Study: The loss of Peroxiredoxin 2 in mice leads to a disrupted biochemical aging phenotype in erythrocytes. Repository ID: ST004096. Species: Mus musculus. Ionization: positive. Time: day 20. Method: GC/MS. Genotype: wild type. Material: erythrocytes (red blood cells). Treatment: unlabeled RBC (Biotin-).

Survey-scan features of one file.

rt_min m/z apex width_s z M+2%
6.20 114.0 2.7e5 2 - -
6.20 107.0 2.7e5 1 - -
6.20 203.5 2.6e5 2 - -
6.20 161.1 2.4e5 1 - -
6.20 79.1 2.3e5 1 - -
6.20 255.1 2.2e5 2 - -
6.20 113.1 2.0e5 2 - -
6.20 85.1 2.0e5 1 - -
6.20 166.1 2.0e5 1 - -
6.20 287.4 1.9e5 2 - -
6.20 254.1 1.8e5 2 - -
6.20 122.1 1.8e5 1 - -
6.20 280.0 1.7e5 2 - -
6.20 51.1 1.7e5 1 - -
6.20 129.1 1.7e5 2 - -
6.20 290.1 1.6e5 2 - -
6.20 144.2 1.6e5 2 - -
6.20 63.0 1.4e5 2 - -
6.20 288.3 1.4e5 2 - -
6.20 126.2 1.3e5 1 - -
6.20 102.3 1.2e5 2 - -
6.20 277.9 1.1e5 2 - -
6.20 53.0 1.0e5 2 - -
6.20 307.2 9.3e4 2 - -
6.20 62.1 8.8e4 2 - -
6.20 220.1 8.1e4 2 - -
6.20 201.3 7.9e4 2 - -
6.20 159.2 6.8e4 1 - -
6.20 265.9 6.7e4 2 - -
6.21 280.5 2.6e5 2 - -
6.21 158.1 1.6e5 1 - -
6.21 202.6 1.5e5 2 - -
6.21 175.1 1.3e5 2 - -
6.21 219.0 8.9e4 1 - -
6.21 201.9 7.9e4 1 - -
6.21 217.0 7.0e4 1 - -
6.21 169.8 1.9e5 4 - -
6.21 218.2 1.7e5 2 - -
6.22 160.0 1.4e5 1 - -
6.22 99.1 1.0e5 1 - -
6.23 160.2 2.0e5 1 - -
6.23 54.1 7.3e4 2 - -
6.23 128.1 2.2e5 2 - -
6.23 298.7 1.9e5 2 - -
6.24 100.1 2.1e5 1 - -
6.24 95.8 7.1e4 2 - -
6.25 197.4 1.2e5 1 - -
6.25 212.2 7.6e4 1 - -
6.27 209.2 8.3e4 2 - -
6.28 76.3 1.0e5 3 - -
6.28 120.0 7.8e4 3 - -
6.30 110.2 6.9e4 1 - -
6.31 205.9 6.8e4 3 - -
6.32 86.2 8.6e4 1 - -
6.32 170.3 6.7e4 1 - -
6.32 72.1 2.0e5 2 - -
6.32 263.1 7.5e4 1 - -
6.33 146.4 2.6e5 1 - -
6.33 191.2 1.4e5 2 - -
6.33 132.8 1.1e5 2 - -
6.33 219.2 9.7e4 1 - -
6.33 221.3 2.4e5 1 1 14
6.33 188.2 1.2e5 2 - -
6.33 59.1 9.6e4 1 - -
6.33 149.1 8.0e4 6 - -
6.33 150.2 8.0e4 1 - -
6.33 114.3 6.9e4 2 - -
6.34 282.3 7.7e4 1 - -
6.35 281.1 1.1e5 3 - -
6.36 169.2 1.1e5 1 - -
6.36 58.1 6.5e4 3 - -
6.38 281.1 1.4e5 7 - -
6.39 132.8 7.4e4 1 - -
6.40 149.1 6.9e4 3 - -
6.41 86.1 8.3e4 2 - -
6.41 151.1 1.5e5 1 1 -
6.41 96.2 9.1e4 2 - -
6.41 133.2 8.2e4 3 - -
6.41 192.2 6.9e4 3 - -
6.42 316.2 1.8e5 1 1 5
6.42 266.1 1.5e5 1 - -
6.42 100.1 8.7e4 1 - -
6.42 132.8 8.0e4 1 - -
6.43 193.1 6.6e4 2 - -
6.43 216.2 1.9e5 1 - -
6.43 217.3 7.2e4 1 - -
6.44 141.3 3.1e5 1 - -
6.44 59.1 1.2e5 1 - -
6.44 140.0 8.7e4 2 - -
6.45 221.2 8.2e4 1 - -
6.45 66.2 7.3e4 4 - -
6.45 77.6 7.0e4 1 - -
6.45 209.2 2.4e5 2 1 -
6.45 167.2 9.4e4 1 - -
6.45 53.1 7.0e4 1 - -
6.46 96.1 3.2e5 1 - -
6.46 82.1 2.5e5 1 - -
6.46 54.2 2.4e5 1 - -
6.46 110.2 2.4e5 1 - -
6.46 84.1 2.3e5 1 - -
